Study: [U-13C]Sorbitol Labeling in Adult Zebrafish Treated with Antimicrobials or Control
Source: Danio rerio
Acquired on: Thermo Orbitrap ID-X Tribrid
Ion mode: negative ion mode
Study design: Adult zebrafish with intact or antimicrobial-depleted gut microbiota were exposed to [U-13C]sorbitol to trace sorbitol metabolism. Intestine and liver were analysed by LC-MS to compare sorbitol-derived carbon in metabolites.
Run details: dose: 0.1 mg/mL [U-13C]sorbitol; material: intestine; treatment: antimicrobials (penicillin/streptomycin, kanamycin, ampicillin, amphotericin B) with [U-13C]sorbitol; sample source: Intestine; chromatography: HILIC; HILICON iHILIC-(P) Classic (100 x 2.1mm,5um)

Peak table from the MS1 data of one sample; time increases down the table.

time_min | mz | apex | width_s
2.38 | 147.066 | 9.5e3 | 7
2.38 | 441.224 | 4.5e3 | 7
2.38 | 114.020 | 4.2e3 | 5
2.38 | 612.335 | 4.1e3 | 7
2.38 | 200.129 | 3.9e3 | 2
2.39 | 180.033 | 5.4e4 | 4
2.39 | 270.101 | 1.6e4 | 19
2.39 | 217.003 | 1.5e4 | 63
2.39 | 171.030 | 1.2e4 | 5
2.39 | 143.108 | 1.1e4 | 18
2.39 | 219.175 | 4.6e3 | 6
2.39 | 571.288 | 4.5e3 | 4
2.39 | 205.108 | 4.3e3 | 5
2.39 | 241.217 | 4.1e3 | 5
2.39 | 138.019 | 3.7e3 | 5
2.40 | 532.313 | 1.4e4 | 3
2.40 | 99.009 | 1.3e4 | 4
2.40 | 206.082 | 9.6e3 | 5
2.40 | 127.040 | 9.3e3 | 9
2.40 | 341.160 | 7.5e3 | 6
2.40 | 156.001 | 6.1e3 | 19
2.40 | 396.348 | 4.5e3 | 7
2.41 | 161.082 | 8.3e3 | 14
2.41 | 297.170 | 7.7e3 | 6
2.41 | 157.050 | 6.9e3 | 17
2.41 | 330.203 | 5.8e3 | 10
2.41 | 255.233 | 7.0e4 | 17
2.41 | 145.050 | 4.8e4 | 7
2.41 | 229.155 | 1.2e4 | 8
2.42 | 227.202 | 4.6e3 | 4
2.42 | 109.040 | 4.1e3 | 2
2.43 | 180.033 | 2.5e4 | 3
2.43 | 103.957 | 3.6e3 | 6
2.44 | 596.287 | 3.9e3 | 7
2.45 | 172.098 | 2.2e4 | 6
2.45 | 402.159 | 4.9e3 | 5
2.45 | 85.030 | 9.6e4 | 8
2.45 | 193.087 | 1.2e4 | 7
2.45 | 136.863 | 4.3e3 | 4
2.46 | 113.000 | 3.8e3 | 7
2.46 | 87.009 | 3.6e3 | 7
2.50 | 99.009 | 1.1e4 | 4
2.50 | 180.030 | 9.1e3 | 11
2.50 | 83.025 | 4.7e3 | 2
2.51 | 300.054 | 7.1e3 | 6
2.51 | 407.280 | 6.2e3 | 8
2.52 | 99.009 | 1.5e4 | 4
2.53 | 118.993 | 6.2e3 | 2
2.53 | 467.301 | 4.4e3 | 6
2.54 | 147.030 | 3.7e3 | 6
2.55 | 182.989 | 1.0e5 | 27
2.56 | 225.051 | 2.2e4 | 5
2.56 | 556.368 | 6.5e3 | 7
2.56 | 111.009 | 6.3e3 | 17
2.57 | 129.056 | 1.2e5 | 16
2.57 | 288.047 | 5.4e3 | 5
2.58 | 143.958 | 9.7e3 | 5
2.59 | 99.009 | 1.7e4 | 5
2.60 | 125.900 | 3.3e4 | 4
2.61 | 124.992 | 7.8e4 | 5
2.62 | 112.017 | 4.5e3 | 3
2.62 | 96.960 | 4.3e3 | 5
2.63 | 178.073 | 5.1e3 | 8
2.64 | 112.017 | 5.5e3 | 5
2.65 | 193.023 | 6.4e3 | 6
2.66 | 118.059 | 5.4e3 | 11
2.67 | 205.984 | 8.3e3 | 7
2.67 | 289.959 | 4.0e3 | 6
2.68 | 233.032 | 7.5e3 | 5
2.68 | 192.068 | 6.7e3 | 6
2.69 | 134.866 | 1.2e4 | 5
2.70 | 192.066 | 1.0e4 | 8
2.70 | 465.322 | 5.8e3 | 10
2.70 | 87.003 | 3.8e3 | 5
2.72 | 136.863 | 3.6e3 | 9
2.73 | 83.025 | 5.6e3 | 3
2.73 | 190.056 | 5.0e3 | 3
2.74 | 146.966 | 1.3e5 | 7
2.74 | 136.863 | 4.0e3 | 11
2.75 | 71.014 | 4.6e4 | 7
2.75 | 76.970 | 4.4e3 | 4
2.76 | 99.009 | 3.1e4 | 3
2.76 | 141.020 | 1.1e4 | 8
2.76 | 173.010 | 4.1e3 | 13
2.76 | 155.005 | 3.9e3 | 10
2.77 | 146.966 | 1.4e5 | 2
2.77 | 155.005 | 4.8e3 | 8
2.79 | 190.054 | 1.7e4 | 7
2.80 | 125.900 | 2.3e4 | 10
2.80 | 116.072 | 1.0e4 | 36
2.80 | 246.007 | 5.3e3 | 8
2.80 | 186.115 | 4.0e3 | 4
2.81 | 123.902 | 6.4e4 | 15
2.81 | 133.050 | 6.4e3 | 8
2.82 | 96.970 | 4.7e3 | 9
2.82 | 149.944 | 4.1e3 | 26
2.83 | 186.113 | 8.0e3 | 8
2.84 | 99.009 | 5.0e4 | 5
2.85 | 114.936 | 2.6e4 | 5
2.86 | 131.035 | 1.1e4 | 18
2.86 | 127.897 | 4.6e3 | 44
2.87 | 147.946 | 8.2e3 | 31
2.87 | 145.087 | 7.3e3 | 14
2.88 | 99.009 | 4.6e4 | 4
2.88 | 376.307 | 1.7e4 | 18
2.90 | 73.030 | 5.2e4 | 10
2.90 | 121.030 | 5.1e4 | 4
2.90 | 114.936 | 2.5e4 | 5
2.90 | 158.082 | 4.4e3 | 10
2.91 | 147.030 | 4.5e3 | 14
2.92 | 89.024 | 7.2e4 | 71
2.92 | 146.908 | 2.3e4 | 6
2.92 | 116.934 | 8.6e3 | 42
2.92 | 148.906 | 7.5e3 | 4
2.92 | 286.041 | 5.8e3 | 30
2.92 | 151.043 | 5.0e3 | 16
2.92 | 172.958 | 4.0e3 | 45
2.93 | 498.326 | 1.3e4 | 10
2.93 | 155.874 | 5.7e3 | 8
2.93 | 119.947 | 4.3e3 | 7
2.95 | 99.009 | 4.2e4 | 3
2.95 | 159.066 | 9.8e3 | 15
2.98 | 114.936 | 2.3e4 | 10
2.98 | 251.078 | 3.5e3 | 8
2.99 | 127.003 | 6.3e3 | 2
2.99 | 142.998 | 3.8e3 | 5
3.00 | 117.056 | 9.0e4 | 5
3.00 | 101.061 | 1.7e4 | 15
3.01 | 83.025 | 9.2e4 | 6
3.01 | 123.902 | 5.1e4 | 74
3.04 | 156.991 | 2.4e4 | 30
3.04 | 143.991 | 6.3e3 | 51
3.05 | 80.965 | 4.9e3 | 5
3.06 | 142.020 | 1.4e4 | 99
3.06 | 83.014 | 3.7e3 | 30
3.07 | 133.992 | 1.1e5 | 6
3.07 | 68.996 | 2.3e4 | 43
3.07 | 267.108 | 1.7e4 | 19
3.07 | 145.050 | 9.8e3 | 14
3.08 | 293.151 | 5.3e3 | 9
3.08 | 357.080 | 4.2e3 | 7
3.09 | 101.061 | 3.8e3 | 4
3.09 | 261.124 | 3.8e3 | 11
3.10 | 134.865 | 5.0e3 | 10
3.11 | 234.081 | 8.2e4 | 8
3.11 | 207.087 | 5.9e3 | 10
3.11 | 98.061 | 4.3e3 | 8
3.12 | 297.076 | 8.1e3 | 9
3.12 | 177.022 | 4.5e3 | 10
3.12 | 235.083 | 4.5e3 | 9
3.13 | 99.009 | 4.5e4 | 8
3.13 | 147.066 | 2.7e4 | 10
3.14 | 94.981 | 6.7e4 | 14
3.14 | 201.124 | 1.3e4 | 5
3.14 | 146.028 | 8.5e3 | 5
3.14 | 151.043 | 5.3e3 | 37
3.14 | 231.135 | 5.0e3 | 19
3.14 | 131.071 | 4.8e3 | 13
3.14 | 142.998 | 4.4e3 | 10
3.15 | 147.030 | 3.9e3 | 11
3.15 | 82.041 | 3.7e3 | 30
3.16 | 103.040 | 1.3e5 | 3
3.17 | 114.936 | 1.9e4 | 4
3.17 | 142.998 | 4.3e3 | 10
3.18 | 146.028 | 6.6e3 | 4
3.19 | 99.009 | 4.6e4 | 14
3.21 | 93.046 | 5.8e3 | 8
3.22 | 137.036 | 1.4e5 | 4
3.22 | 142.051 | 4.0e4 | 10
3.23 | 141.020 | 1.0e4 | 33
3.24 | 98.061 | 9.3e3 | 11
3.24 | 202.050 | 4.0e3 | 7
3.25 | 136.891 | 6.3e3 | 60
3.26 | 127.004 | 1.2e4 | 6
3.26 | 119.947 | 7.7e3 | 32
3.29 | 118.993 | 4.4e3 | 5
3.30 | 266.090 | 7.5e4 | 8
3.30 | 143.035 | 6.3e3 | 4
3.31 | 329.086 | 8.9e4 | 10
3.31 | 302.066 | 3.2e4 | 11
3.31 | 312.095 | 4.2e3 | 11
3.33 | 197.042 | 7.0e3 | 11
3.34 | 135.066 | 6.9e3 | 9
3.34 | 99.020 | 3.9e3 | 6
3.34 | 267.092 | 3.8e3 | 11
3.35 | 195.087 | 9.6e3 | 10
3.37 | 99.009 | 4.3e4 | 3
3.37 | 151.061 | 3.6e4 | 8
3.37 | 161.045 | 7.4e3 | 20
3.38 | 87.045 | 3.6e3 | 8
3.39 | 318.094 | 4.7e3 | 10
3.41 | 195.088 | 4.3e3 | 4
3.42 | 175.025 | 4.1e4 | 7
3.43 | 112.052 | 5.8e4 | 7
3.43 | 315.120 | 7.8e3 | 9
3.43 | 357.080 | 5.2e3 | 10
3.44 | 87.045 | 9.9e3 | 8
3.44 | 295.087 | 6.5e3 | 12
3.47 | 294.085 | 1.2e5 | 9
3.47 | 110.976 | 6.1e4 | 6
3.50 | 277.056 | 6.2e3 | 10
3.50 | 101.025 | 4.4e3 | 3
3.51 | 138.056 | 6.1e3 | 11
3.53 | 185.043 | 5.2e3 | 11
3.53 | 147.030 | 5.1e3 | 14
3.53 | 142.998 | 4.5e3 | 13
3.54 | 104.043 | 4.9e4 | 6
3.54 | 98.025 | 4.9e3 | 16
3.55 | 99.009 | 4.2e4 | 17
3.57 | 73.030 | 6.7e4 | 2
3.59 | 73.030 | 7.5e4 | 2
3.59 | 118.993 | 6.2e3 | 4
3.59 | 142.998 | 4.9e3 | 2
3.60 | 208.987 | 4.7e3 | 8
3.61 | 143.035 | 3.7e3 | 4
3.62 | 73.030 | 8.2e4 | 5
3.62 | 347.109 | 4.4e3 | 8
3.63 | 100.023 | 4.1e4 | 6
3.63 | 75.009 | 9.4e3 | 13
3.63 | 243.068 | 5.3e3 | 8
3.63 | 142.998 | 3.9e3 | 5
3.63 | 200.056 | 3.9e3 | 9
3.64 | 87.009 | 4.6e4 | 3
3.64 | 134.895 | 3.2e4 | 11
3.64 | 114.936 | 1.4e4 | 10
3.64 | 145.050 | 5.8e3 | 10
3.65 | 144.012 | 4.9e4 | 10
3.65 | 347.073 | 1.0e4 | 7
3.65 | 110.024 | 4.6e3 | 13
3.66 | 193.050 | 4.8e3 | 10
3.67 | 111.020 | 3.7e4 | 9
3.67 | 325.065 | 8.8e3 | 7
3.68 | 73.030 | 5.5e4 | 3
3.68 | 85.029 | 1.2e4 | 11
3.68 | 248.975 | 4.1e3 | 6
3.68 | 267.044 | 4.0e3 | 11
3.70 | 185.009 | 1.2e5 | 7
3.70 | 292.068 | 5.9e3 | 8
3.71 | 248.004 | 1.1e4 | 9
3.71 | 331.078 | 6.5e3 | 8
3.71 | 282.010 | 5.1e3 | 9
3.71 | 186.012 | 4.4e3 | 10
3.72 | 255.020 | 4.9e3 | 8
3.73 | 131.071 | 9.7e3 | 7
3.75 | 251.078 | 1.3e4 | 10
3.75 | 169.011 | 3.7e3 | 11
3.76 | 141.020 | 6.6e3 | 33
3.80 | 99.009 | 3.5e4 | 2
3.80 | 142.998 | 5.2e3 | 13
3.81 | 120.038 | 2.0e4 | 31
3.81 | 147.030 | 4.8e3 | 9
3.81 | 208.987 | 4.0e3 | 6
3.83 | 136.028 | 7.2e3 | 8
3.83 | 217.034 | 5.4e3 | 9
3.83 | 220.008 | 3.9e3 | 8
3.84 | 92.025 | 1.6e4 | 8
3.86 | 87.009 | 1.4e5 | 4
3.87 | 330.139 | 7.9e4 | 8
3.87 | 117.056 | 9.8e3 | 11
3.87 | 220.010 | 3.7e3 | 4
3.88 | 113.024 | 4.5e3 | 15
3.89 | 142.998 | 5.5e3 | 5
3.90 | 173.082 | 2.5e4 | 10
3.91 | 135.066 | 6.5e3 | 10
3.91 | 195.033 | 4.8e3 | 8
3.92 | 379.083 | 5.6e3 | 8
3.93 | 89.024 | 6.3e4 | 19
3.93 | 110.036 | 8.0e3 | 8
3.94 | 357.115 | 3.5e3 | 8
3.95 | 131.035 | 1.2e4 | 14
3.95 | 132.868 | 3.8e3 | 11
3.96 | 205.098 | 6.3e3 | 11
3.96 | 142.998 | 4.8e3 | 5
3.97 | 253.093 | 2.6e4 | 9
3.97 | 171.114 | 1.4e4 | 13
3.97 | 305.012 | 4.5e3 | 20
3.97 | 156.998 | 4.2e3 | 26
3.98 | 87.045 | 7.6e3 | 12
3.99 | 182.989 | 1.1e5 | 116
3.99 | 96.969 | 6.0e3 | 47
4.00 | 111.009 | 2.4e4 | 17
4.01 | 147.030 | 4.6e3 | 11
4.04 | 94.981 | 8.3e4 | 4
4.04 | 99.009 | 6.2e4 | 15
4.05 | 71.014 | 7.9e4 | 4
4.06 | 94.981 | 8.7e4 | 8
4.07 | 208.985 | 1.0e4 | 28
4.07 | 76.970 | 7.9e3 | 11
4.07 | 139.037 | 6.7e3 | 10
4.07 | 142.998 | 6.5e3 | 8
4.08 | 71.014 | 8.5e4 | 7
4.08 | 99.009 | 7.0e4 | 10
4.09 | 71.014 | 9.0e4 | 2
4.10 | 147.030 | 5.0e3 | 4
4.10 | 226.012 | 4.5e3 | 19
4.11 | 114.936 | 1.4e4 | 5
4.13 | 101.027 | 5.4e3 | 10
4.13 | 163.061 | 4.5e3 | 11
4.14 | 179.035 | 3.7e3 | 11
4.18 | 141.020 | 1.0e4 | 23
4.18 | 141.019 | 7.5e3 | 23
4.19 | 254.008 | 3.6e3 | 20
4.20 | 115.040 | 5.5e3 | 34
4.23 | 128.035 | 2.6e4 | 14
4.23 | 126.905 | 2.0e4 | 8
4.23 | 258.044 | 4.5e3 | 8
4.25 | 169.098 | 8.1e3 | 18
4.25 | 343.086 | 7.5e3 | 11
4.25 | 254.008 | 5.1e3 | 13
4.25 | 215.837 | 3.6e3 | 7
4.26 | 124.984 | 4.6e4 | 2
4.26 | 318.932 | 4.4e3 | 7
4.27 | 147.030 | 4.2e3 | 9
4.28 | 157.123 | 3.3e4 | 42
4.29 | 146.969 | 9.0e3 | 14
4.30 | 254.024 | 7.2e3 | 21
4.31 | 187.025 | 1.9e4 | 9
4.31 | 143.991 | 1.5e4 | 15
4.31 | 231.943 | 1.5e4 | 15
4.31 | 225.926 | 8.2e3 | 13
4.31 | 316.921 | 4.2e3 | 16
4.31 | 189.004 | 3.9e3 | 11
4.32 | 124.984 | 8.1e4 | 8
4.32 | 161.913 | 1.6e4 | 10
4.32 | 162.940 | 9.8e3 | 11
4.32 | 273.076 | 5.3e3 | 16
4.32 | 151.043 | 4.6e3 | 17
4.33 | 254.022 | 7.9e3 | 10
4.33 | 200.052 | 3.8e3 | 10
4.34 | 209.949 | 4.1e4 | 8
4.35 | 328.122 | 1.2e4 | 10
4.36 | 99.009 | 2.8e4 | 4
4.36 | 256.019 | 8.0e3 | 25
4.40 | 99.009 | 3.7e4 | 4
4.40 | 73.030 | 2.9e4 | 5
4.40 | 132.012 | 6.3e3 | 10
4.41 | 141.020 | 8.1e3 | 11
4.41 | 237.008 | 6.6e3 | 27
4.41 | 226.083 | 4.0e3 | 7
4.42 | 125.900 | 1.6e4 | 73
4.44 | 114.936 | 1.5e4 | 18
4.44 | 117.019 | 7.0e3 | 19
4.44 | 256.021 | 5.5e3 | 4
4.45 | 389.091 | 9.2e3 | 11
4.45 | 217.119 | 8.4e3 | 22
4.48 | 123.902 | 4.9e4 | 22
4.48 | 221.030 | 1.3e4 | 10
4.48 | 149.045 | 5.4e3 | 16
4.49 | 104.043 | 9.2e3 | 12
4.49 | 187.108 | 4.1e3 | 11
4.50 | 99.009 | 5.9e4 | 5
4.51 | 253.031 | 1.5e4 | 36
4.51 | 174.956 | 4.4e3 | 52
4.52 | 166.018 | 7.7e4 | 8
4.52 | 71.014 | 1.3e4 | 12
4.54 | 99.009 | 6.2e4 | 4
4.54 | 142.998 | 6.9e3 | 17
4.54 | 254.009 | 4.0e3 | 6
4.55 | 130.051 | 2.2e4 | 11
4.56 | 88.040 | 1.3e4 | 21
4.56 | 102.019 | 3.8e3 | 16
4.56 | 116.929 | 3.5e3 | 5
4.57 | 147.030 | 6.2e3 | 7
4.58 | 94.981 | 3.3e4 | 15
4.58 | 88.004 | 4.4e3 | 36
4.58 | 181.071 | 3.6e3 | 8
4.59 | 125.900 | 1.4e4 | 11
4.59 | 142.999 | 9.0e3 | 4
4.60 | 281.099 | 3.1e4 | 9
4.60 | 231.549 | 1.5e4 | 8
4.60 | 464.106 | 5.8e3 | 10
4.60 | 96.970 | 3.6e3 | 10
4.61 | 99.009 | 7.0e4 | 4
4.61 | 114.936 | 1.3e4 | 10
4.61 | 263.023 | 1.3e4 | 9
4.62 | 251.040 | 3.6e3 | 17
4.63 | 173.009 | 1.9e4 | 14
4.63 | 214.022 | 1.6e4 | 6
4.63 | 102.056 | 1.0e4 | 10
4.63 | 208.986 | 8.9e3 | 12
4.63 | 96.969 | 5.9e3 | 22
4.63 | 305.012 | 5.2e3 | 14
4.64 | 119.037 | 1.1e4 | 10
4.64 | 142.998 | 9.4e3 | 4
4.64 | 141.020 | 7.2e3 | 16
4.64 | 226.012 | 6.8e3 | 10
4.65 | 114.936 | 1.3e4 | 4
4.65 | 112.987 | 7.6e3 | 12
4.65 | 147.030 | 7.1e3 | 10
4.65 | 191.019 | 5.0e3 | 19
4.66 | 129.019 | 8.1e4 | 16
4.66 | 111.009 | 3.9e4 | 13
4.66 | 190.035 | 1.3e4 | 16
4.66 | 119.038 | 7.3e3 | 10
4.67 | 141.020 | 6.6e3 | 9
4.67 | 157.098 | 4.6e3 | 8
4.67 | 219.108 | 4.2e3 | 5
4.68 | 99.009 | 8.8e4 | 9
4.69 | 143.035 | 5.9e4 | 8
4.69 | 165.019 | 2.2e4 | 5
